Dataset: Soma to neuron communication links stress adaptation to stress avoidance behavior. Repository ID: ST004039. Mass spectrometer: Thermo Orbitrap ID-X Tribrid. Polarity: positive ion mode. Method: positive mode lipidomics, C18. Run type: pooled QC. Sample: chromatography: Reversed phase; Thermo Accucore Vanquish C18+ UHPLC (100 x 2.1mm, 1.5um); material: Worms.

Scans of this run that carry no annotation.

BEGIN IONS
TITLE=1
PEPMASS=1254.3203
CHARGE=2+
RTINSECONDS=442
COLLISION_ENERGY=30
184.073 999
196.287 107
252.605 122
297.397 97
323.844 106
355.763 102
404.007 110
524.312 232
667.469 221
668.475 196
669.227 101
791.459 132
792.461 156
850.542 185
1142.948 130
END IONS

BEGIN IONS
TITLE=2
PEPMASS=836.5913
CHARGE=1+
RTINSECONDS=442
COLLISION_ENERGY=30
184.073 999
185.076 25
279.040 29
422.756 26
778.539 33
END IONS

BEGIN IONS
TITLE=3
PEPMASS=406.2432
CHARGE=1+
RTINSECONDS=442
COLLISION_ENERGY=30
55.261 999
60.757 992
82.529 840
127.968 931
141.050 839
165.439 837
241.394 817
END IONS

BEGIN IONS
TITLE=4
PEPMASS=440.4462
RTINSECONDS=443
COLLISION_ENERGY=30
53.424 859
64.845 842
71.000 831
106.717 866
115.528 999
END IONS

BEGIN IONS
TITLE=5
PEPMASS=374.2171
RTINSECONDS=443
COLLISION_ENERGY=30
75.674 678
82.676 719
88.112 999
99.044 721
184.759 714
271.598 707
312.398 919
END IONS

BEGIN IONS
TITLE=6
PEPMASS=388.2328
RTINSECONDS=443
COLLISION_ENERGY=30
62.293 343
88.112 999
92.077 434
96.811 378
235.378 334
296.007 398
END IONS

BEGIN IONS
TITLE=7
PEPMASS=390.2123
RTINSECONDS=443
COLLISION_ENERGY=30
68.824 108
72.288 86
88.112 126
149.023 999
192.253 92
236.582 89
239.353 100
END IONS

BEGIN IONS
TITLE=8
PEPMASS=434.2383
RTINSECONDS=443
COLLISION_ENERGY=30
59.817 529
88.112 999
185.748 536
210.425 627
END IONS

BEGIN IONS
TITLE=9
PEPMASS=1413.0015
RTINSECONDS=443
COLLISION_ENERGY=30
180.419 310
184.074 999
253.434 423
326.473 366
335.665 356
END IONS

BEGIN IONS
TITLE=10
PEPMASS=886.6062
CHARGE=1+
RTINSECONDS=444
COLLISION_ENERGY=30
184.073 999
828.555 46
END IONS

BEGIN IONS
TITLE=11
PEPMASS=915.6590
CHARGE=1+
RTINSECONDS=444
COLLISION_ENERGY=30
119.086 999
184.075 597
361.242 360
443.817 345
515.218 401
536.637 415
END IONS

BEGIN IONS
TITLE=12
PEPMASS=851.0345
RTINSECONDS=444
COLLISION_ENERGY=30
91.054 24
93.070 26
95.085 22
119.085 25
131.085 21
146.982 731
184.073 68
361.272 34
487.223 40
489.237 22
645.490 82
646.489 38
667.470 999
668.473 460
791.463 201
792.464 93
END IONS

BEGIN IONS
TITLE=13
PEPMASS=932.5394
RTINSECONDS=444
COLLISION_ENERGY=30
100.052 190
146.982 366
184.074 256
667.468 999
791.455 426
837.252 246
850.548 381
END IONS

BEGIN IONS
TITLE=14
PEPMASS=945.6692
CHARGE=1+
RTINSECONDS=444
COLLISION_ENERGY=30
184.073 999
198.876 86
246.995 91
300.012 116
301.012 138
375.000 94
500.031 97
828.555 104
END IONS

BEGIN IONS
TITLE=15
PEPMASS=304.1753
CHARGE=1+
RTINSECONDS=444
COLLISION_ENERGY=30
53.597 916
56.564 917
60.301 999
67.325 926
70.496 972
72.551 902
127.618 923
END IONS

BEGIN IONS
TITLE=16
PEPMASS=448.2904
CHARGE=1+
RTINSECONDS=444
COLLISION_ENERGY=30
74.096 458
88.112 999
109.065 419
123.080 508
END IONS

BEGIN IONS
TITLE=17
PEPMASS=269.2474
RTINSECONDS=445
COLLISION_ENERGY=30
51.949 740
86.925 771
123.080 732
218.896 999
END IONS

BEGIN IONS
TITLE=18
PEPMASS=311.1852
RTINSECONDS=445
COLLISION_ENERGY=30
65.038 873
82.725 892
90.025 928
131.744 988
148.458 999
END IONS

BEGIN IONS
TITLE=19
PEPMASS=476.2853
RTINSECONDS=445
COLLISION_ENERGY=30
66.450 559
67.303 584
67.308 567
88.112 999
117.840 525
146.372 527
146.444 654
215.967 588
END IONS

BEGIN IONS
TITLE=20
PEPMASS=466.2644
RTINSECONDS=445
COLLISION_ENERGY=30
85.126 999
196.336 828
END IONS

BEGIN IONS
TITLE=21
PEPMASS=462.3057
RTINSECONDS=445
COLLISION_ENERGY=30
59.060 708
88.112 999
97.065 878
115.075 576
END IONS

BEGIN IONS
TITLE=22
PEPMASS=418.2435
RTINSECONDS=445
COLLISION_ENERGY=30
62.009 502
88.112 999
158.835 522
214.978 544
223.924 549
284.250 557
END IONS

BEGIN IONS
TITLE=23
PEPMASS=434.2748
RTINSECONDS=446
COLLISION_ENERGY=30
59.061 982
74.096 780
88.112 787
97.066 848
99.044 999
205.245 715
262.704 759
268.860 750
403.902 966
END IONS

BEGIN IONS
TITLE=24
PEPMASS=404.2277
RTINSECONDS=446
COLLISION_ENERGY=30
86.620 496
88.112 999
133.104 548
END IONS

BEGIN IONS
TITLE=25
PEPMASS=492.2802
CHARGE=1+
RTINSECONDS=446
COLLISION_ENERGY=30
88.112 519
102.127 999
136.973 472
241.986 460
END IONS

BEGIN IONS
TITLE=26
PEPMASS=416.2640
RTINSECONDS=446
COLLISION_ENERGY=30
50.076 328
59.060 389
88.112 999
105.458 290
119.491 382
END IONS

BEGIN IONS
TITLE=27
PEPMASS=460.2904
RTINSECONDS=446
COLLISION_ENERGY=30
88.112 638
119.085 701
159.065 999
383.316 556
END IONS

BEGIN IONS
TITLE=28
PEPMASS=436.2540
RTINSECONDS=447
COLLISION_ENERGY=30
52.412 135
79.400 152
87.783 147
103.688 131
149.023 999
167.034 177
249.957 165
END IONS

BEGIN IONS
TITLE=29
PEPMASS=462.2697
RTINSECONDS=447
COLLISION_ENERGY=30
54.038 623
62.718 671
84.375 659
102.127 999
153.663 601
172.491 578
END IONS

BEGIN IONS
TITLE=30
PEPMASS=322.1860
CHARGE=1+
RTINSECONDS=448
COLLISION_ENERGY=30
82.350 928
83.071 952
110.856 982
210.024 999
END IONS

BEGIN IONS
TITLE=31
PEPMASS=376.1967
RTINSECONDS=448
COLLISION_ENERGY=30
70.932 632
80.105 738
88.112 999
104.133 763
113.059 929
221.799 736
END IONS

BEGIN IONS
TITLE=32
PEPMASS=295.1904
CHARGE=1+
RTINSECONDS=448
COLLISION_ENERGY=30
110.903 999
119.003 913
203.003 952
213.748 925
233.256 964
END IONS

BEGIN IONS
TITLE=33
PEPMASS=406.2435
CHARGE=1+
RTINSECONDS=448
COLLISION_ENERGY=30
71.389 743
82.672 791
99.044 835
228.306 828
336.449 999
END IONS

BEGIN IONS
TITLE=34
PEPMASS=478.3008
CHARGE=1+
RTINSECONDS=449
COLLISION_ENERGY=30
77.029 156
88.112 999
101.987 151
121.923 159
259.186 169
464.281 183
END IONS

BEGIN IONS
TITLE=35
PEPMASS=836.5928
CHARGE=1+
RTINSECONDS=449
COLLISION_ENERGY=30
184.073 999
836.590 20
END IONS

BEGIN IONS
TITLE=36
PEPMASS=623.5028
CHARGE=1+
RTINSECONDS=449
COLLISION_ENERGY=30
81.070 511
95.086 864
108.046 384
109.101 544
117.070 442
128.009 435
131.085 616
134.857 388
194.809 395
339.290 999
623.500 964
END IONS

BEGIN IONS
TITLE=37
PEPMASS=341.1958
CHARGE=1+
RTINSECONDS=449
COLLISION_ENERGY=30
89.055 882
123.116 819
212.893 999
224.091 753
END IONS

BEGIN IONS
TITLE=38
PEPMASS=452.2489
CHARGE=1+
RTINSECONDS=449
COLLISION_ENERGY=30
111.172 739
157.828 820
239.149 999
359.722 806
END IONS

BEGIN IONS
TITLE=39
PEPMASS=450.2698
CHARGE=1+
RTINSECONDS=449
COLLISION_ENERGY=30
88.112 999
132.708 964
262.962 850
286.617 806
END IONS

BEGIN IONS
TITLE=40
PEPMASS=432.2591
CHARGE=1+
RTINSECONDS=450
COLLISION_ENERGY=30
57.077 198
88.112 999
94.026 179
119.086 257
END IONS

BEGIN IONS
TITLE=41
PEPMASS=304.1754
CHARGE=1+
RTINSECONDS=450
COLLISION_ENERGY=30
51.915 825
69.065 857
69.099 769
174.097 999
END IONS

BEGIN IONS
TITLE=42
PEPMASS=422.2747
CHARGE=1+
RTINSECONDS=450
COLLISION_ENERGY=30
119.981 902
176.213 873
293.822 999
398.456 900
END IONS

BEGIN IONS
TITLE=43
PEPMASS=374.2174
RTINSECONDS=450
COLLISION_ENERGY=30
88.112 999
117.677 409
183.356 452
188.404 424
END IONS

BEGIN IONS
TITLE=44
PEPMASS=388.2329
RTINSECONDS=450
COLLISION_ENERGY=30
88.112 999
100.135 296
148.940 317
269.327 256
END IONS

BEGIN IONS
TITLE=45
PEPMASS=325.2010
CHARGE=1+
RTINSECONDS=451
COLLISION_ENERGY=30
58.628 814
140.827 770
219.418 810
222.070 819
274.259 999
END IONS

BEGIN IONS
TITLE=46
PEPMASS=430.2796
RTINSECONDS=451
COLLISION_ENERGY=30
54.593 344
88.112 999
217.368 382
END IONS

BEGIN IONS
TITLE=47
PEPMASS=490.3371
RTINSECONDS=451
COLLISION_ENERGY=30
88.112 999
163.976 397
296.926 390
392.714 347
440.066 375
440.321 369
END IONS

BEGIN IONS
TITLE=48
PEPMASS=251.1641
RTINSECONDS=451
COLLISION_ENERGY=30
60.240 890
65.535 930
79.812 910
122.349 935
201.362 999
238.552 869
END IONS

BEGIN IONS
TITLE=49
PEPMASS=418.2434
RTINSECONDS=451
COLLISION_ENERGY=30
88.112 999
97.066 682
102.127 830
181.014 577
208.109 675
257.084 549
END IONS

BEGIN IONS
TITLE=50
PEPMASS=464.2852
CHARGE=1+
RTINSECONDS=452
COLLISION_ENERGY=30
73.227 842
77.703 830
100.402 912
109.411 999
END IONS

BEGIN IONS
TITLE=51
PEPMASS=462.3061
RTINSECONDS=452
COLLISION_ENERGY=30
50.967 711
88.111 999
90.074 700
131.766 942
END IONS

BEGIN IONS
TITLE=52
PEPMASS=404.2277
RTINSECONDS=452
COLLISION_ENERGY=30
64.990 338
88.112 999
239.252 302
273.911 334
353.305 366
END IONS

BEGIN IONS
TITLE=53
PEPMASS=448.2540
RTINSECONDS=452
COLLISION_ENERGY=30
62.304 225
76.812 261
88.112 999
144.747 243
302.348 252
303.653 231
393.511 236
END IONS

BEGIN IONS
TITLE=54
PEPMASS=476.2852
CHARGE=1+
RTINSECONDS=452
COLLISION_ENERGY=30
53.217 531
54.694 590
59.060 999
74.097 560
82.744 461
86.327 498
113.568 624
192.743 534
450.101 561
END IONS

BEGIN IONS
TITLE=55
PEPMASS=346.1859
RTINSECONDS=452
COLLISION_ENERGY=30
59.951 712
74.096 999
85.879 691
99.044 875
174.184 831
196.909 844
END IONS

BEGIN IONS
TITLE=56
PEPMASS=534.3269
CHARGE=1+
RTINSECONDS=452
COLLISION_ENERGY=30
59.060 999
83.700 767
93.732 883
112.595 769
458.627 917
END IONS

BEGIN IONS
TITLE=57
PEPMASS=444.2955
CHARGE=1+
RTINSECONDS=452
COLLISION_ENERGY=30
54.020 444
59.060 627
88.112 999
102.128 456
135.857 432
END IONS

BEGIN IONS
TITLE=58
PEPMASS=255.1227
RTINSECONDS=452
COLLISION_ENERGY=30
75.696 983
95.847 897
102.810 975
121.027 999
END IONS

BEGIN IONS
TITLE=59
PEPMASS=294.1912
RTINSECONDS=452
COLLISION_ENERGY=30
55.220 999
67.375 937
END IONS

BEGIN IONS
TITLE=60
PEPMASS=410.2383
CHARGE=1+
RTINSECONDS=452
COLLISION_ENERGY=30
60.908 917
86.610 815
110.785 952
134.210 800
169.677 999
311.332 932
END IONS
